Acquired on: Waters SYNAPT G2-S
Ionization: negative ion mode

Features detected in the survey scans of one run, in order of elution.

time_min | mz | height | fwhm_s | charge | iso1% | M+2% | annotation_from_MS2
1.18 | 180.066 | 3.2e3 | 17 | - | - | - |
1.18 | 248.966 | 2.3e3 | 20 | - | - | - |
1.18 | 115.003 | 2.2e3 | 25 | - | - | - |
1.18 | 314.938 | 1.8e3 | 12 | - | - | - |
1.18 | 317.047 | 1.6e3 | 20 | - | - | - |
1.18 | 270.949 | 1.4e3 | 20 | - | - | - |
1.18 | 286.101 | 1.2e3 | 17 | - | - | - |
1.24 | 260.021 | 1.4e5 | 17 | 1 | 8 | 5 | C9H10NO6S-
1.24 | 225.061 | 5.4e4 | 12 | - | - | - |
1.24 | 197.067 | 4.4e4 | 12 | 1 | 9 | - |
1.24 | 282.002 | 3.4e4 | 17 | 1 | 11 | - |
1.24 | 211.046 | 8.6e3 | 12 | - | - | - |
1.24 | 147.029 | 8.3e3 | 17 | - | - | - |
1.24 | 204.980 | 7.0e3 | 17 | - | - | - |
1.24 | 183.050 | 5.9e3 | 23 | - | - | - |
1.24 | 154.062 | 4.2e3 | 12 | - | - | - |
1.24 | 199.006 | 3.4e3 | 17 | - | - | - |
1.24 | 301.052 | 2.9e3 | 17 | - | - | - |
1.24 | 418.104 | 2.6e3 | 20 | - | - | - |
1.24 | 287.037 | 2.1e3 | 20 | - | - | - |
1.24 | 236.967 | 2.0e3 | 17 | - | - | - |
1.24 | 140.046 | 1.9e3 | 20 | - | - | - |
1.24 | 127.051 | 1.8e3 | 17 | - | - | - |
1.24 | 323.034 | 1.4e3 | 12 | - | - | - |
1.32 | 324.068 | 9.5e4 | 13 | - | - | - |
1.32 | 192.980 | 5.0e4 | 16 | - | - | - |
1.32 | 113.024 | 8.6e3 | 20 | - | - | - |
1.32 | 175.024 | 7.3e3 | 20 | - | - | - |
1.32 | 257.075 | 2.2e3 | 21 | - | - | - |
1.32 | 534.148 | 1.2e3 | 17 | - | - | - |
1.38 | 188.985 | 1.1e4 | 16 | - | - | - |
1.38 | 161.045 | 7.5e3 | 16 | - | - | - |
1.38 | 205.034 | 4.0e3 | 16 | - | - | - |
1.38 | 329.046 | 2.8e3 | 16 | - | - | - |
1.38 | 267.071 | 2.6e3 | 12 | - | - | - |
1.38 | 351.028 | 1.4e3 | 16 | - | - | - |
1.38 | 344.037 | 1.3e3 | 25 | - | - | - |
1.46 | 188.001 | 4.8e4 | 15 | - | - | - |
1.46 | 232.027 | 1.5e4 | 15 | - | - | - | C8H10NO5S-
1.46 | 147.066 | 4.2e3 | 15 | - | - | - |
1.46 | 152.071 | 2.1e3 | 15 | - | - | - |
1.46 | 159.065 | 1.5e3 | 25 | - | - | - |
1.46 | 250.037 | 1.4e3 | 20 | - | - | - |
1.46 | 133.050 | 1.4e3 | 15 | - | - | - |
1.52 | 204.980 | 4.1e4 | 12 | 1 | 6 | 4 | C6H5O6S-
1.52 | 215.102 | 1.4e4 | 12 | - | - | - |
1.52 | 142.051 | 7.4e3 | 16 | - | - | - |
1.52 | 125.024 | 5.5e3 | 20 | - | - | - |
1.52 | 202.016 | 3.9e3 | 20 | - | - | - |
1.52 | 108.045 | 3.2e3 | 15 | - | - | - |
1.52 | 103.040 | 3.0e3 | 15 | - | - | - |
1.52 | 163.060 | 2.9e3 | 20 | - | - | - |
1.52 | 229.067 | 2.3e3 | 23 | - | - | - |
1.52 | 135.030 | 1.7e3 | 16 | - | - | - |
1.52 | 212.052 | 1.4e3 | 23 | - | - | - |
1.52 | 171.027 | 1.3e3 | 15 | - | - | - |
1.52 | 268.078 | 1.2e3 | 12 | - | - | - |
1.57 | 383.114 | 4.1e4 | 15 | 1 | 15 | - |
1.57 | 319.063 | 2.3e4 | 20 | 1 | 15 | - |
1.57 | 341.045 | 3.8e3 | 12 | - | - | - |
1.57 | 405.096 | 3.7e3 | 20 | - | - | - |
1.57 | 143.035 | 2.3e3 | 15 | - | - | - |
1.57 | 271.091 | 2.1e3 | 17 | - | - | - |
1.65 | 181.036 | 7.5e5 | 13 | 1 | 6 | - |
1.65 | 138.030 | 3.0e4 | 17 | - | - | - |
1.65 | 234.990 | 6.1e3 | 25 | - | - | - |
1.71 | 218.995 | 9.2e4 | 12 | - | - | - | C7H7O6S-
1.71 | 423.016 | 7.9e3 | 32 | - | - | - |
1.71 | 379.155 | 6.6e3 | 12 | - | - | - |
1.71 | 246.042 | 4.3e3 | 25 | - | - | - |
1.71 | 139.039 | 3.3e3 | 21 | - | - | - |
1.71 | 129.018 | 3.0e3 | 20 | - | - | - |
1.79 | 165.041 | 9.3e5 | 13 | - | - | - |
1.79 | 197.067 | 1.3e5 | 12 | - | - | - |
1.79 | 154.049 | 4.2e3 | 12 | - | - | - |
1.79 | 417.096 | 1.7e3 | 29 | - | - | - |
1.85 | 227.995 | 4.2e4 | 20 | - | - | - | C8H6NO5S-
1.85 | 301.053 | 4.1e4 | 25 | - | - | - |
1.85 | 355.084 | 2.0e4 | 17 | - | - | - |
1.85 | 340.064 | 4.1e3 | 29 | - | - | - |
1.85 | 128.035 | 3.6e3 | 25 | - | - | - |
1.85 | 162.022 | 2.3e3 | 29 | - | - | - |
1.85 | 445.090 | 2.1e3 | 21 | - | - | - |
1.85 | 366.078 | 2.1e3 | 29 | - | - | - |
1.85 | 431.112 | 1.9e3 | 34 | - | - | - |
1.85 | 175.060 | 1.6e3 | 13 | - | - | - |
1.93 | 357.078 | 3.8e4 | 12 | - | - | - |
1.93 | 393.099 | 2.6e4 | 20 | - | - | - |
1.93 | 377.140 | 2.3e4 | 16 | 1 | 17 | - |
1.93 | 137.024 | 8.2e3 | 24 | - | - | - |
1.93 | 131.035 | 6.9e3 | 16 | - | - | - |
1.93 | 368.093 | 5.6e3 | 20 | - | - | - |
1.93 | 124.040 | 3.4e3 | 12 | - | - | - |
1.93 | 399.087 | 2.7e3 | 41 | - | - | - |
1.93 | 391.119 | 2.3e3 | 20 | - | - | - |
1.93 | 249.005 | 2.2e3 | 20 | - | - | - |
1.93 | 189.076 | 2.0e3 | 32 | - | - | - |
1.93 | 317.084 | 1.9e3 | 29 | - | - | - |
1.93 | 445.129 | 1.4e3 | 20 | - | - | - |
1.93 | 231.085 | 1.4e3 | 29 | - | - | - |
